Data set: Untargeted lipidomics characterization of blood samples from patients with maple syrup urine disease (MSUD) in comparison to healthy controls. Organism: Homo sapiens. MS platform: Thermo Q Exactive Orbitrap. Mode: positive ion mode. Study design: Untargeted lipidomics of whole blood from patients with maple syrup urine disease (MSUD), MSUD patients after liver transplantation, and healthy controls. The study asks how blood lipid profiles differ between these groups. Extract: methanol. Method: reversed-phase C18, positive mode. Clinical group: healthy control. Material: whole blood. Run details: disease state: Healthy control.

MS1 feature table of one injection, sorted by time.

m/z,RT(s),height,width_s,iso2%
251.1278,51,2.1e4,20,-
627.1687,51,1.2e4,5,-
504.3215,52,4.4e4,5,-
603.2937,52,3.3e4,5,-
699.1838,52,3.2e4,25,-
621.3035,52,3.2e4,8,-
638.3305,52,2.4e4,8,-
522.2832,52,2.2e4,10,-
424.3635,52,2.2e4,5,-
260.1492,52,1.3e4,31,-
268.2040,54,6.0e4,7,-
252.2299,54,5.1e4,7,-
422.3267,55,1.3e5,7,-
537.1662,55,2.1e4,47,-
347.3272,55,2.0e4,5,-
347.2433,55,9.7e3,12,-
371.3271,56,1.3e5,5,-
696.3724,56,1.1e5,7,-
409.2835,56,7.0e4,5,-
450.3348,56,6.7e4,9,36
480.3455,56,4.2e4,9,-
772.2743,56,1.4e4,18,-
760.2230,56,1.4e4,7,-
354.2765,56,1.2e4,5,-
310.2226,56,1.0e4,8,-
596.3563,58,4.8e4,4,-
544.3037,58,1.8e4,8,-
377.2689,58,1.5e4,7,-
347.2583,58,1.4e4,5,-
264.2688,59,3.2e5,7,-
542.3248,59,2.4e5,5,-
506.2650,59,1.4e5,8,-
362.2457,59,1.0e5,7,-
402.2383,59,9.3e4,7,-
490.2906,59,7.9e4,7,-
418.2122,59,7.8e4,7,-
254.2480,59,3.0e4,8,-
337.2139,59,2.3e4,12,-
171.1382,59,1.9e4,50,-
327.2529,59,1.7e4,12,-
